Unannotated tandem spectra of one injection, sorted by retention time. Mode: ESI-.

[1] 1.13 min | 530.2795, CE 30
strong (>30%): 530.280
medium (5-30%): 122.975 226.919 292.891 413.824
weak (<5%): 252.128 300.037 254.906 61.987 514.168 477.869 160.866 97.900 360.810 121.101

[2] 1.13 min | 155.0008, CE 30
strong (>30%): 59.013
weak (<5%): 136.936

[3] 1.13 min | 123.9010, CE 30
strong (>30%): 123.901
weak (<5%): 79.956

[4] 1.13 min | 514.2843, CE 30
strong (>30%): 514.284
weak (<5%): 513.526

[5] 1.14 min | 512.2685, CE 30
strong (>30%): 512.269

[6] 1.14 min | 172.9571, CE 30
strong (>30%): 154.946
medium (5-30%): 172.957

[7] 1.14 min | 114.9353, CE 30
strong (>30%): 114.935
weak (<5%): 71.013

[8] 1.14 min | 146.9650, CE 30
strong (>30%): 61.987
medium (5-30%): 57.975
weak (<5%): 146.965

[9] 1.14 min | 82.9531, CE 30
strong (>30%): 82.953
weak (<5%): 66.958

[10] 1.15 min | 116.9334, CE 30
strong (>30%): 116.933
medium (5-30%): 99.925

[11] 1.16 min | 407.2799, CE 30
strong (>30%): 407.280
weak (<5%): 254.907

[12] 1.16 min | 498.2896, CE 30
strong (>30%): 498.290

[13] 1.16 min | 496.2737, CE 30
strong (>30%): 496.274
weak (<5%): 414.832 413.825 435.806 436.804

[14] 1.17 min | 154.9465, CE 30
strong (>30%): 59.013 154.947
weak (<5%): 136.936

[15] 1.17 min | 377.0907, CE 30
strong (>30%): 96.959 61.987 314.873 252.127 274.881 292.891 317.869 254.122
medium (5-30%): 277.876 295.887 334.175 335.881 194.939 298.118 316.870 293.179 233.924 275.880 332.884
weak (<5%): 354.867 243.018 359.858

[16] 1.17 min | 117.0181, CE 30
strong (>30%): 99.925
medium (5-30%): 117.019

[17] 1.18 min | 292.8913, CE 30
strong (>30%): 274.881
medium (5-30%): 292.891 232.924

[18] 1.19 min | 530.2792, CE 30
strong (>30%): 530.280
medium (5-30%): 292.891
weak (<5%): 226.924 122.975 274.880 61.987 512.786 413.824 186.095 498.448 61.044 143.174 52.979 186.105

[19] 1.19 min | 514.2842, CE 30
strong (>30%): 514.284

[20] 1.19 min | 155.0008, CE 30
strong (>30%): 59.013
weak (<5%): 136.936

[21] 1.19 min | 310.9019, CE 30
strong (>30%): 274.881 292.891

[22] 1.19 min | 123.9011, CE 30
strong (>30%): 123.901
weak (<5%): 124.006

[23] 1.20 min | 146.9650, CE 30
strong (>30%): 61.987
medium (5-30%): 57.975

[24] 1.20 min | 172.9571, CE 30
strong (>30%): 154.946
medium (5-30%): 172.957

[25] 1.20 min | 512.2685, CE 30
strong (>30%): 512.268

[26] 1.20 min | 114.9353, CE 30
strong (>30%): 114.935
weak (<5%): 71.013

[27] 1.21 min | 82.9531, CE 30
strong (>30%): 82.953
weak (<5%): 66.958

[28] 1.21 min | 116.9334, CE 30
strong (>30%): 116.933
medium (5-30%): 99.925
weak (<5%): 71.049

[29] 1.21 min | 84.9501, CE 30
strong (>30%): 84.950
weak (<5%): 68.955

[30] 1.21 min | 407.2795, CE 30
strong (>30%): 407.280
weak (<5%): 254.907

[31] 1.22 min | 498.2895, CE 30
strong (>30%): 498.289
weak (<5%): 497.565

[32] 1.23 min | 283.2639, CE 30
strong (>30%): 283.264
weak (<5%): 283.110

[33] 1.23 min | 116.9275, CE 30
strong (>30%): 116.928
medium (5-30%): 99.925
weak (<5%): 71.049

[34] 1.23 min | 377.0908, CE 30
strong (>30%): 61.987 274.881 292.891 96.959 252.127 314.874 254.122 317.870
medium (5-30%): 277.876 295.887 194.940 298.118 227.125 232.924 359.860 233.924 316.870 334.174 293.179 124.006 236.105 335.881

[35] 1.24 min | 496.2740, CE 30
strong (>30%): 496.274
weak (<5%): 413.825 414.832 435.807 436.804

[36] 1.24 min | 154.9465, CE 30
strong (>30%): 59.013 154.947
weak (<5%): 136.936

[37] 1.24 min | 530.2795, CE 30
strong (>30%): 530.280
weak (<5%): 61.987 226.921 274.881 122.975 292.890 526.461 78.939 506.602 254.907 300.061 224.031 308.705 111.905 245.102 227.992 246.256

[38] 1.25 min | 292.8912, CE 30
strong (>30%): 274.881
medium (5-30%): 292.891 232.924

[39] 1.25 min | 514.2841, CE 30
strong (>30%): 514.284
weak (<5%): 513.523

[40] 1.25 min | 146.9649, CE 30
strong (>30%): 61.987
medium (5-30%): 57.975

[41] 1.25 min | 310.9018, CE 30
strong (>30%): 274.881 292.891

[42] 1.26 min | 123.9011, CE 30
strong (>30%): 123.901
weak (<5%): 79.956

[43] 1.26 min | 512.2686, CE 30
strong (>30%): 512.269
weak (<5%): 511.515

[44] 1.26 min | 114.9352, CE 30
strong (>30%): 114.935
weak (<5%): 71.013

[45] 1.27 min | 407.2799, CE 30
strong (>30%): 407.280
weak (<5%): 406.745

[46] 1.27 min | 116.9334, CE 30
strong (>30%): 116.933
medium (5-30%): 99.925
weak (<5%): 71.049

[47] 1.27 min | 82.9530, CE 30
strong (>30%): 82.953
weak (<5%): 66.958

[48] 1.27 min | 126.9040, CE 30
strong (>30%): 126.904
weak (<5%): 126.994

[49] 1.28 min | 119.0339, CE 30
strong (>30%): 59.013 61.987 79.956 101.923
medium (5-30%): 85.883 58.005

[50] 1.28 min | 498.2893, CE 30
strong (>30%): 498.289
weak (<5%): 497.569

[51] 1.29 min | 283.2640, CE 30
strong (>30%): 283.264
weak (<5%): 283.110 282.956

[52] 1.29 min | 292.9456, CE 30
strong (>30%): 274.881
medium (5-30%): 232.924

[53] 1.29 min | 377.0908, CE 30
strong (>30%): 274.881 292.891 61.987 96.959 314.873 252.127 317.870 254.122
medium (5-30%): 277.876 295.887 203.868 298.118 194.939 233.924 335.881 359.859 332.884 124.006 316.871 293.179 232.925
weak (<5%): 228.186

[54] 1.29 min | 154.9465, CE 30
strong (>30%): 59.013 154.947
weak (<5%): 136.936

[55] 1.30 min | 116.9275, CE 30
strong (>30%): 116.928
medium (5-30%): 99.925
weak (<5%): 71.049

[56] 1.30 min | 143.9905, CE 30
strong (>30%): 61.987

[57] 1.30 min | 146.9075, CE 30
strong (>30%): 61.987
medium (5-30%): 146.907 57.975

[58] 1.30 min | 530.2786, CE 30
strong (>30%): 530.280
weak (<5%): 226.916 122.975 292.891 61.987 226.930 413.825 283.013 414.823 507.885 225.877 166.053

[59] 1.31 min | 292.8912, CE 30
strong (>30%): 274.881
medium (5-30%): 292.891 232.924

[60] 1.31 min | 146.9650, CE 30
strong (>30%): 61.987
medium (5-30%): 57.975

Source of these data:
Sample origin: Mus musculus
Mass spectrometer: Thermo Q Exactive HF-X Orbitrap
Method: HILIC negative mode
Treatment: fed (control)
Extract: acetonitrile/methanol/water 4/4/2
Genotype: wild type
Material: Liver
Study: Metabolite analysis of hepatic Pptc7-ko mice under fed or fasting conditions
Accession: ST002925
